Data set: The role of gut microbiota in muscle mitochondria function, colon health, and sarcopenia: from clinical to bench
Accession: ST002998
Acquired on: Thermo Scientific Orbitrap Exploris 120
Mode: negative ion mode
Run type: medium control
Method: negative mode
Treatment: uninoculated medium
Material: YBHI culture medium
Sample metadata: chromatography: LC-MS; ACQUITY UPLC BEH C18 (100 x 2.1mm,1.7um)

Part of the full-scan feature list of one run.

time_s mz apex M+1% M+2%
29 165.0 1.2e6 - -
29 541.2 1.0e6 - -
29 239.1 7.6e5 - -
29 417.2 6.9e5 - -
29 217.1 6.7e5 - -
29 211.1 5.9e5 - -
29 296.1 5.5e5 - -
29 138.0 5.1e5 - -
29 245.1 4.9e5 - -
29 411.2 4.6e5 - -
29 100.0 4.2e5 - -
29 324.1 3.7e5 - -
29 391.1 2.5e5 - -
29 299.2 2.5e6 17 -
29 257.1 2.4e6 - -
29 305.2 9.2e5 - -
29 405.1 8.1e5 - -
29 194.0 7.1e5 - -
29 323.1 4.2e5 - -
29 375.1 3.6e5 - -
29 364.1 3.4e5 - -
30 182.8 2.7e6 - -
30 181.0 1.4e6 - -
30 184.8 1.3e6 - -
30 127.0 1.3e6 - -
30 123.0 9.9e5 - -
30 246.1 7.3e5 - -
30 339.1 3.2e5 - -
30 386.2 2.6e5 - -
31 317.1 2.4e6 - -
31 341.1 1.8e6 15 -
31 430.1 1.8e6 - -
31 428.1 1.6e6 - -
31 212.1 1.1e6 - -
31 609.3 5.4e5 - -
31 408.2 2.7e5 - -
31 99.0 3.1e6 - -
31 144.0 1.9e6 - -
31 147.0 1.7e6 - -
31 304.1 8.3e5 - -
31 390.2 2.0e5 - -
32 393.1 2.9e5 - -
33 347.2 2.2e6 - -
33 208.1 1.3e6 - -
33 353.2 2.7e5 - -
33 493.2 1.8e5 - -
33 73.0 2.6e6 - -
33 133.1 1.7e6 - -
33 173.1 1.5e6 - -
33 193.1 1.1e6 - -
33 249.0 9.7e5 - -
33 197.1 9.3e5 - -
33 224.1 8.6e5 - -
33 173.0 8.0e5 - -
33 368.1 6.4e5 - -
33 381.1 4.5e5 - -
33 264.1 4.3e5 - -
33 346.2 2.1e5 - -
33 402.2 1.8e5 - -
33 362.1 1.4e5 - -
34 292.1 2.9e6 - -
34 168.1 2.4e6 - -
34 163.0 2.0e6 - -
34 307.1 1.6e6 - -
34 139.1 1.5e6 - -
34 302.1 1.4e6 - -
34 207.1 7.5e5 - -
34 140.1 7.2e5 - -
34 223.0 7.0e5 - -
34 289.0 5.4e5 - -
34 225.1 4.2e5 - -
34 266.0 3.9e5 - -
34 327.2 3.5e5 - -
34 300.2 3.2e5 - -
34 106.0 2.0e5 - -
35 189.0 2.6e6 - -
35 319.2 2.5e6 21 -
35 176.1 1.9e6 - -
35 141.0 1.7e6 - -
35 357.1 1.2e6 - -
35 209.1 9.2e5 - -
35 311.2 8.0e5 - -
35 280.2 5.2e5 - -
36 138.1 1.3e6 - -
36 109.0 1.1e6 - -
36 256.2 9.7e5 - -
36 97.0 6.0e5 - -
36 128.0 3.5e5 - -
37 182.0 4.9e5 - -
37 110.0 2.9e5 - -
37 174.1 2.6e6 - -
37 278.1 1.9e6 21 -
37 331.1 1.8e6 - -
37 343.2 1.7e6 - -
37 467.2 1.3e6 - -
37 119.0 1.2e6 - -
37 83.0 1.2e6 - -
37 229.1 1.2e6 - -
37 145.1 1.2e6 - -
37 362.2 1.1e6 - -
37 120.0 8.4e5 - -
37 92.0 5.3e5 - -
37 365.1 4.1e5 - -
37 334.1 3.4e5 - -
37 126.1 3.0e5 - -
37 178.1 1.8e5 - -
38 257.1 2.0e6 - -
38 162.1 1.5e6 - -
38 392.2 1.5e6 19 -
38 248.6 1.1e6 - -
38 191.1 8.9e5 - -
38 267.1 8.7e5 - -
38 193.0 7.9e5 - -
38 337.1 5.9e5 - -
38 368.2 3.9e5 - -
38 398.2 2.8e5 - -
38 377.2 2.5e5 - -
39 198.0 3.1e6 - -
39 85.0 2.5e6 - -
39 305.2 2.4e6 - -
39 275.1 2.3e6 - -
39 358.2 1.6e6 19 23
39 332.1 7.1e5 - -
39 363.2 5.9e5 - -
39 350.2 5.5e5 - -
39 372.2 4.8e5 - -
39 408.1 4.2e5 - -
39 451.3 3.8e5 - -
39 339.2 3.5e5 - -
39 351.2 3.2e5 - -
39 298.1 2.9e5 - -
39 334.2 1.6e6 25 -
39 339.1 1.1e6 - -
39 196.1 1.1e6 - -
39 354.1 6.7e5 - -
39 294.1 5.0e5 - -
39 459.2 4.9e5 - -
39 310.1 2.5e5 - -
39 430.2 2.3e5 - -
39 352.1 2.0e5 - -
39 370.2 1.5e5 - -
40 516.2 1.4e6 - -
40 197.1 1.3e6 - -
40 167.1 1.1e6 - -
40 254.1 8.3e5 - -
40 208.1 8.2e5 - -
40 427.2 7.9e5 - -
40 446.2 5.0e5 - -
41 151.0 3.0e6 - -
41 303.1 2.3e6 - -
41 439.2 1.8e6 - -
41 175.1 1.6e6 - -
41 125.0 1.4e6 - -
41 308.1 1.3e6 - -
41 301.1 1.3e6 - -
41 160.0 1.1e6 - -
41 388.2 8.6e5 29 -
41 209.1 7.7e5 - -
41 483.2 5.7e5 - -
41 407.2 5.4e5 - -
41 368.3 5.1e5 - -
41 80.0 5.0e5 - -
41 252.1 5.0e5 - -
41 266.2 4.5e5 - -
41 406.2 4.1e5 - -
41 433.1 3.2e5 - -
41 96.0 2.7e5 - -
41 341.1 2.9e6 28 -
41 97.0 2.5e6 - -
41 347.2 2.4e6 - -
41 133.1 2.1e6 - -
41 329.2 2.0e6 17 -
41 147.0 1.9e6 - -
41 247.0 1.7e6 - -
41 152.1 1.7e6 - -
41 246.1 1.3e6 - -
41 140.0 9.7e5 - -
41 149.1 6.2e5 - -
41 424.2 4.4e5 - -
41 366.1 3.8e5 - -
41 349.2 3.6e5 - -
41 90.0 3.2e5 - -
41 376.2 2.6e5 - -
41 490.2 2.5e5 - -
41 524.2 2.2e5 - -
41 442.2 1.8e5 - -
41 379.1 1.5e5 - -
42 491.1 2.5e6 27 12
42 322.1 1.8e6 - -
42 431.1 1.8e6 - -
42 504.2 1.1e6 - -
42 474.1 8.7e5 29 -
42 695.2 7.4e5 - -
42 223.1 7.1e5 - -
42 323.1 6.8e5 - -
42 494.1 5.7e5 - -
42 450.2 3.0e5 - -
42 215.2 2.8e5 - -
42 452.2 2.4e5 - -
42 410.2 1.8e5 - -
